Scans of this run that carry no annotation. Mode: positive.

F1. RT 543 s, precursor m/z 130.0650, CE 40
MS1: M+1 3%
mz,intensity
72.937,4
77.999,5
86.007,6
87.004,100
90.948,3
96.009,24
108.958,4
113.964,23
130.065,35

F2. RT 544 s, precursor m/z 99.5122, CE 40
mz,intensity
53.361,21
56.130,17
56.965,100
67.510,27
72.044,30
76.515,64
81.730,19
85.520,43

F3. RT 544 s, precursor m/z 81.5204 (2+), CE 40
mz,intensity
51.366,14
55.948,12
56.965,100
58.505,14
67.510,25
76.515,21
83.654,12
89.563,10
107.071,11
151.079,11

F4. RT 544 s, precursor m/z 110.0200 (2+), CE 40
mz,intensity
72.937,5
77.999,5
87.004,100
87.506,5
90.948,4
96.009,30
97.009,4
98.512,6
113.963,29
131.974,22

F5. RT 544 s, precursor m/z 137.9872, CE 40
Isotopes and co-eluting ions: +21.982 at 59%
mz,intensity
53.638,2
55.935,6
56.965,100
83.523,3
89.943,3
103.302,3

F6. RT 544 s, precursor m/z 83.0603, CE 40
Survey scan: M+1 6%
mz,intensity
56.050,34
83.060,100

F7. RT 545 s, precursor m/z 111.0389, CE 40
mz,intensity
56.965,29
72.937,14
77.013,4
86.018,5
87.004,100
88.004,9
88.023,17
89.002,5
96.009,28
97.010,20

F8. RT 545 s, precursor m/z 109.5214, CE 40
mz,intensity
72.937,6
77.999,4
86.007,5
87.004,100
90.948,4
96.009,33

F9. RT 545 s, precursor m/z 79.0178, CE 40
mz,intensity
52.018,11
56.965,100
60.045,26
67.510,15
76.515,21

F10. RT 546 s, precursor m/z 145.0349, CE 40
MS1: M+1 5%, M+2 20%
mz,intensity
60.987,4
62.929,27
78.997,7
81.014,4
84.960,13
97.008,28
99.004,4
121.966,42
122.019,100
145.035,4

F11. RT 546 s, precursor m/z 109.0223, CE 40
mz,intensity
72.937,5
74.998,2
77.999,6
86.007,11
87.004,100
90.948,4
95.012,3
96.009,25

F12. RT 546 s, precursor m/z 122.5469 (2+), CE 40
mz,intensity
56.965,87
58.505,10
67.510,40
70.013,7
76.515,43
79.018,80
85.521,5
88.023,100
97.029,10
99.531,5

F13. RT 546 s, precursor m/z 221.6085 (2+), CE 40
mz,intensity
56.379,71
60.041,73
97.958,72
129.979,80
169.209,77
192.092,100
215.203,77
224.783,82
346.740,75
408.270,72

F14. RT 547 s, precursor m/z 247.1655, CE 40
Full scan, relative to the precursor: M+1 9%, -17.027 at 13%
mz,intensity
56.636,5
66.829,5
69.791,5
82.381,6
101.445,6
110.914,5
124.087,100
127.752,5
135.663,5
141.789,5

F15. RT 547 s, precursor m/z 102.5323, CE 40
mz,intensity
56.965,100
60.045,3
61.040,6
79.018,22
88.023,32
97.029,4

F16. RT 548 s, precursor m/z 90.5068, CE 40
mz,intensity
56.436,5
56.965,100
59.597,5
67.510,37
74.811,5
75.384,4
76.515,52
79.018,10
85.521,7
88.023,6

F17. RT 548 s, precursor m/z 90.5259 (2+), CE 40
mz,intensity
56.965,100
58.505,8
63.225,6
67.510,30
76.515,37
83.944,7
85.520,7
88.023,7
126.205,6
168.432,7

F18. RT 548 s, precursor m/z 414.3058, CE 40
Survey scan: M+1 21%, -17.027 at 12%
mz,intensity
51.928,14
59.049,100
64.939,16
294.893,16
320.398,17

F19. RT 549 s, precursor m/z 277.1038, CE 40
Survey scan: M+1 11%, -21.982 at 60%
mz,intensity
68.812,44
146.382,51
152.141,54
173.590,48
200.481,41
268.257,44
277.104,100

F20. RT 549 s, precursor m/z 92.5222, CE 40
mz,intensity
59.628,59
60.958,100
71.283,52

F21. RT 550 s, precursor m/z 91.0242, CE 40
mz,intensity
54.012,7
56.965,100
67.510,57
76.515,70
79.018,8
86.211,7

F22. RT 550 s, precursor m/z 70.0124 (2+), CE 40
mz,intensity
92.771,100

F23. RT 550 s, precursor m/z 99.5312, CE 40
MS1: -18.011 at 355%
mz,intensity
53.980,30
56.965,100
76.891,27

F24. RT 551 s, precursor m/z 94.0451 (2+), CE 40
mz,intensity
59.521,18
62.024,4
68.527,10
71.029,100
71.530,14
72.028,6
80.034,39
80.535,5
82.537,8
100.024,3

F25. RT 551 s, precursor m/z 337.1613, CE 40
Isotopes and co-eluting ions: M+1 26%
mz,intensity
72.013,69
130.065,100
211.006,74
260.794,78
337.162,76

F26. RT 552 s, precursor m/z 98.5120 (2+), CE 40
mz,intensity
56.965,81
57.045,52
72.045,16
76.515,11
87.004,100
88.023,10
96.010,10
113.964,52
131.974,30
162.673,9

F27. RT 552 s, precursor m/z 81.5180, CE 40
mz,intensity
54.034,39
56.965,100
66.089,10

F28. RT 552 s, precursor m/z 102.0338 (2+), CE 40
mz,intensity
56.965,100
58.505,12
60.045,17
61.040,6
67.510,38
76.515,53
79.018,30
85.521,6
88.023,37
97.029,7

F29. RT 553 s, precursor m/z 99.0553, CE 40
mz,intensity
55.018,26
56.965,60
83.013,25
87.004,100
99.055,29

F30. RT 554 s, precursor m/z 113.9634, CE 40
mz,intensity
71.029,100
72.937,3
80.034,51
89.040,3
91.001,4
100.024,3

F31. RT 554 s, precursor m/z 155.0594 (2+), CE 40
mz,intensity
56.965,21
67.054,10
72.937,100
90.948,72
108.959,9
109.101,8
113.963,55
131.974,81
175.027,46
193.039,24

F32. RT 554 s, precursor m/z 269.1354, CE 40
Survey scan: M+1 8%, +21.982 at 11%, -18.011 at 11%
mz,intensity
50.450,20
53.523,20
60.690,21
75.285,20
144.701,20
269.136,100

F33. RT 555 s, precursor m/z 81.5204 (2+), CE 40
mz,intensity
56.965,100
62.856,11
63.144,10
67.510,21
76.515,58
102.528,13
131.549,11
133.133,12

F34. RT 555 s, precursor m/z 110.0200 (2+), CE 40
mz,intensity
72.937,5
76.515,3
77.999,5
86.506,3
87.004,100
87.506,6
96.009,30
98.512,6
113.963,29
131.974,18

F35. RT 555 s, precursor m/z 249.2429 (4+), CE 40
mz,intensity
108.770,49
109.242,52
123.736,49
140.143,100
210.560,57
229.121,61
461.549,58
783.664,64
965.224,67

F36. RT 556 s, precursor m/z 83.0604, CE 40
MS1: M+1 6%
mz,intensity
56.050,31
83.060,100

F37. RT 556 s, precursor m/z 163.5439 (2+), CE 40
mz,intensity
56.965,73
57.070,31
93.057,21
116.966,83
118.035,21
127.539,59
132.081,22
139.982,67
140.029,100
140.528,67

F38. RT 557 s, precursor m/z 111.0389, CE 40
mz,intensity
56.965,21
72.937,8
86.018,7
87.004,100
88.004,18
88.023,15
90.947,3
96.009,34
97.010,13
108.959,3

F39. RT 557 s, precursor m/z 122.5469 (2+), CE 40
mz,intensity
56.965,88
58.505,10
67.510,40
70.013,7
76.515,44
79.018,82
85.521,6
88.023,100
97.029,10
99.531,5

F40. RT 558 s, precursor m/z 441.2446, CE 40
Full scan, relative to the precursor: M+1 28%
mz,intensity
69.041,22
86.937,25
126.118,26
286.738,25
441.247,100

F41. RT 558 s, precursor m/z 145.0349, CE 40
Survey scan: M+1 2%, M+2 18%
mz,intensity
56.965,5
62.929,39
78.997,8
84.960,18
90.020,9
97.008,31
99.004,5
120.981,3
121.966,57
122.019,100

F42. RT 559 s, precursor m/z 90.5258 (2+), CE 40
mz,intensity
56.965,100
63.236,7
66.552,7
67.510,46
76.515,59
88.022,7
92.504,7
106.299,7
129.767,7
142.477,7

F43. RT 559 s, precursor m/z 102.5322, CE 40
mz,intensity
56.965,100
60.045,3
61.040,8
79.018,24
88.023,35
97.029,3

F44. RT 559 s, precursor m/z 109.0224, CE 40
mz,intensity
72.937,6
77.999,5
86.006,9
87.004,100
90.948,3
96.009,25

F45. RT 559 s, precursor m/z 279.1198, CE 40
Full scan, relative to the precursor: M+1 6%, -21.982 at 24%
mz,intensity
55.860,18
67.790,20
100.453,19
164.141,17
279.121,100

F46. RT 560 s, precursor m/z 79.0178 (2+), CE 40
mz,intensity
52.019,17
56.965,100
60.045,35
61.040,20
70.103,14
76.515,22
85.163,16
102.947,16
111.322,15
120.772,15

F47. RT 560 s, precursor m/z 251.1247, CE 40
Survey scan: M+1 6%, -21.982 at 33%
mz,intensity
51.572,19
51.722,21
55.467,20
63.996,18
109.760,21
160.325,23
160.570,20
190.277,23
196.163,19
251.125,100

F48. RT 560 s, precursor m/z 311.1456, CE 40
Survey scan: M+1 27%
mz,intensity
55.833,81
68.567,94
99.508,88
112.558,99
151.586,95
170.947,98
237.577,100

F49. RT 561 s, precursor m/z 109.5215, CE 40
mz,intensity
72.937,5
77.999,5
86.006,7
87.004,100
90.948,3
96.009,26

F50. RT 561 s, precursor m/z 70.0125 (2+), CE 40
mz,intensity
56.196,80
59.641,79
118.698,89
138.678,100

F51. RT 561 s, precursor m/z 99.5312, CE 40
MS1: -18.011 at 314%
mz,intensity
56.965,100
61.320,61
66.548,63
69.307,59
75.451,63
76.516,68
83.013,84
85.520,67

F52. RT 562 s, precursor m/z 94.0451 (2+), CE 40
mz,intensity
59.521,20
68.527,12
71.029,100
71.530,14
72.028,5
80.034,41
80.535,6
82.537,9
100.024,4
118.035,3

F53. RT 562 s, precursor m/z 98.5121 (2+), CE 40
mz,intensity
56.965,100
57.045,37
72.044,13
76.515,37
87.004,72
96.009,12
113.963,55
131.974,17
145.205,11
181.511,11

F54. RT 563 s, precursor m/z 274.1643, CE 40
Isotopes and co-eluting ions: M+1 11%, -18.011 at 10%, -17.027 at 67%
mz,intensity
57.903,90
113.945,97
117.076,100
151.083,98

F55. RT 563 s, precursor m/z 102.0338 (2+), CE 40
mz,intensity
56.965,100
58.505,9
60.045,20
61.040,6
67.510,43
76.515,46
79.018,28
85.521,10
88.023,43

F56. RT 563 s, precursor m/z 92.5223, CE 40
mz,intensity
59.495,100
62.799,99
77.688,91
84.017,98

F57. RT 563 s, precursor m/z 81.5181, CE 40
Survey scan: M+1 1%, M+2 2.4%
mz,intensity
54.034,12
56.965,100
57.596,8
67.510,42
69.537,7
76.515,51

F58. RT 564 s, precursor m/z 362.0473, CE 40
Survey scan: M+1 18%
mz,intensity
56.965,22
193.017,22
195.033,9
211.027,100
212.030,7
213.043,14
229.038,31
274.989,20
292.999,28
298.004,7

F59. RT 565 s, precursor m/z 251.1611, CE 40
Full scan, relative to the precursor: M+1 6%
mz,intensity
65.457,19
114.372,19
115.332,21
123.418,22
132.189,23
163.282,20
251.161,100

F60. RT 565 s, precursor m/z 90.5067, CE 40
mz,intensity
56.965,100
64.297,6
67.510,44
76.515,57
88.023,14

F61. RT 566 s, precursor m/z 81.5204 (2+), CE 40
mz,intensity
51.914,11
54.034,12
56.079,11
56.965,100
67.510,17
75.064,13
76.515,17
124.859,15

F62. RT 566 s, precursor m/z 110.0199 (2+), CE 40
mz,intensity
72.937,5
76.515,4
77.998,4
86.505,4
87.004,100
87.506,5
96.009,33
98.512,7
113.963,35
131.974,22

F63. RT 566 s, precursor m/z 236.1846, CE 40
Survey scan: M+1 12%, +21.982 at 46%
mz,intensity
58.935,72
60.792,70
66.719,70
172.952,100

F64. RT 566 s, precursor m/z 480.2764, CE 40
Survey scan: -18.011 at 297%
mz,intensity
57.049,55
60.946,56
78.961,58
101.914,58
126.022,100
239.289,64
337.001,69
437.922,70

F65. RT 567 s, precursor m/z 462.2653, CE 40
mz,intensity
52.482,90
61.114,99
82.236,95
138.714,84
178.701,90
222.643,95
345.137,89
365.083,100

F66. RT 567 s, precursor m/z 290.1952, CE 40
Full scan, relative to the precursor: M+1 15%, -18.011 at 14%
mz,intensity
92.456,89
97.241,83
101.575,88
107.688,96
130.282,100
153.311,90
153.779,89
160.502,92
172.957,91
247.127,91

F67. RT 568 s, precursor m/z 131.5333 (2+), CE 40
mz,intensity
76.515,46
85.520,32
87.004,76
88.004,51
88.023,26
96.009,21
97.010,100
98.007,29
99.512,20
133.974,19

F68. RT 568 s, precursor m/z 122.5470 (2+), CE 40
mz,intensity
56.965,81
58.505,9
67.510,37
70.013,8
76.515,39
79.018,77
85.520,5
88.023,100
90.526,5
97.029,9

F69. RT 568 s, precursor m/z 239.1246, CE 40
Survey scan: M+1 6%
mz,intensity
85.869,65
120.005,68
159.864,76
165.089,100
229.892,72

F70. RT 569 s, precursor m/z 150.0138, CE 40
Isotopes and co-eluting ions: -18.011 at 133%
mz,intensity
68.952,46
91.054,77
99.003,63
100.024,79
105.003,86
118.035,39
122.019,100
128.019,71
146.031,65
150.013,66

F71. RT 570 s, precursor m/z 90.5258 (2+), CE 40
mz,intensity
56.450,7
56.965,100
67.510,39
68.842,8
76.515,59

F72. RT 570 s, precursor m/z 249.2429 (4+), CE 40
mz,intensity
84.960,74
124.518,48
140.143,100
247.651,48
381.757,49
429.029,48
610.080,53
642.087,48
727.496,52
939.726,57

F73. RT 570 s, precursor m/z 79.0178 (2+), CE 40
mz,intensity
52.018,28
56.965,48
60.045,100
76.515,29
99.891,20
104.920,19
112.566,20
114.669,19
117.193,20
147.759,19

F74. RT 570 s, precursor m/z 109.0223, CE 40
mz,intensity
72.937,4
74.998,3
77.999,5
86.007,11
87.004,100
90.947,4
96.009,26

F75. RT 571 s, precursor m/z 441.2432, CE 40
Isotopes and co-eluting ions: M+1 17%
mz,intensity
56.511,13
61.661,12
84.584,13
92.216,13
104.290,13
106.156,13
174.043,13
336.461,14
363.369,13
441.244,100

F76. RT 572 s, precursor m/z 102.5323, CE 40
mz,intensity
56.965,100
60.045,5
61.040,8
79.018,24
88.023,28
97.029,5

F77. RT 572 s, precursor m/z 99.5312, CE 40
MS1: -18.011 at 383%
mz,intensity
53.047,55
56.965,100
58.048,49
72.045,95
87.004,60
90.969,53
92.024,60

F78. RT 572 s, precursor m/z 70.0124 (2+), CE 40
mz,intensity
52.134,83
59.934,95
64.762,79
81.292,100
126.478,84

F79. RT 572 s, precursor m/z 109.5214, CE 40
mz,intensity
72.937,7
77.999,5
86.006,4
87.004,100
90.948,3
96.009,28

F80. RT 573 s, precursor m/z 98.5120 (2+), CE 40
mz,intensity
56.965,93
57.045,49
72.044,29
76.515,19
87.004,100
89.758,13
113.963,29
116.994,18
131.974,19
174.384,13

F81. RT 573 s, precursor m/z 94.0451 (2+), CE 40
mz,intensity
59.521,19
68.527,13
71.029,100
71.530,13
72.028,7
80.034,42
80.535,6
82.537,8
100.024,4
118.035,4

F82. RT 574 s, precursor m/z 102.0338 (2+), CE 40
mz,intensity
56.965,100
58.505,7
59.061,6
60.045,24
61.040,7
67.510,42
76.515,51
79.018,28
85.521,7
88.023,42

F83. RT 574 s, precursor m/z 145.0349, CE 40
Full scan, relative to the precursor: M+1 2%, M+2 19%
mz,intensity
60.958,3
62.929,48
78.997,7
81.014,6
84.960,13
90.020,8
97.008,26
99.003,3
121.966,59
122.019,100

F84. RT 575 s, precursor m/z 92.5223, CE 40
mz,intensity
60.958,100
62.952,73

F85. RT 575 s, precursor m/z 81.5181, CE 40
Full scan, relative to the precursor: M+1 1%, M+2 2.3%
mz,intensity
54.034,25
56.965,100
62.922,11

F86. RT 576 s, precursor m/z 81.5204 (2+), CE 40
mz,intensity
53.995,17
56.965,100
67.510,31
73.487,18
76.515,95
109.683,21
155.788,21
160.025,20

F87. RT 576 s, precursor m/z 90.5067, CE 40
mz,intensity
50.791,6
56.965,100
67.510,33
76.515,57
77.253,8
87.776,6

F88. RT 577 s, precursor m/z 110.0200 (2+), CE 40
mz,intensity
72.937,6
77.999,4
86.506,4
87.004,100
87.506,5
96.009,26
97.010,4
98.512,4
113.963,30
131.974,18

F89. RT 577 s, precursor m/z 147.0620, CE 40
mz,intensity
56.965,9
64.928,72
69.923,4
84.045,4
84.960,5
97.008,20
123.964,100
124.015,47
142.025,20

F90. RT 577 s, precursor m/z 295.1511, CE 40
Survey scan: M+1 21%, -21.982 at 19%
mz,intensity
220.081,46
243.782,48
295.151,100

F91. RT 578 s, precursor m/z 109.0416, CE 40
mz,intensity
72.937,5
74.998,3
77.999,5
84.003,2
86.007,10
87.004,100
90.948,3
95.012,3
96.009,23

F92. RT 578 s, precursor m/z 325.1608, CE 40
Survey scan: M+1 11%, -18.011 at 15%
mz,intensity
88.073,20
90.869,25
94.875,29
325.163,100

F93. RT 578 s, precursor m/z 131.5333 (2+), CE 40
mz,intensity
76.515,34
85.520,31
87.004,71
88.004,50
88.023,23
96.009,19
97.010,100
98.007,22
99.512,18
115.964,16

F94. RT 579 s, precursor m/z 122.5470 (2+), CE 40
mz,intensity
56.965,81
58.505,9
67.510,39
70.013,8
76.515,38
79.018,75
85.520,5
88.023,100
97.029,9
99.531,5

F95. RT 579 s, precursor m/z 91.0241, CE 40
mz,intensity
56.965,100
64.436,8
67.510,18
76.515,45
78.559,8
79.018,10
85.520,9

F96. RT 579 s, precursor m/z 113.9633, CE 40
mz,intensity
62.024,3
71.029,100
80.034,50
91.001,3
100.024,4

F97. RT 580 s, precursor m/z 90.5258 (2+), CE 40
mz,intensity
51.422,9
55.151,9
56.965,100
66.094,10
67.510,40
76.515,22
88.330,10

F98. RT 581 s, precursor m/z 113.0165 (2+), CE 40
mz,intensity
72.937,11
89.002,84
90.001,15
90.948,8
91.001,39
98.007,100
98.508,10
99.006,38
117.959,27
135.970,24

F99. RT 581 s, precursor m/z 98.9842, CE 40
mz,intensity
56.965,10
72.045,8
87.004,11
93.057,7
98.984,100

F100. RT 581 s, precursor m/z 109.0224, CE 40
mz,intensity
72.937,5
77.999,4
86.007,11
87.004,100
90.948,3
95.012,2
96.009,23

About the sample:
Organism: Canis lupus familiaris
Instrument: Thermo Q Exactive Orbitrap
Sample: material: serum; chromatography: Reversed phase; ACE Excel 2 C18-PFP (100 x 2.1mm, 2um)
Title: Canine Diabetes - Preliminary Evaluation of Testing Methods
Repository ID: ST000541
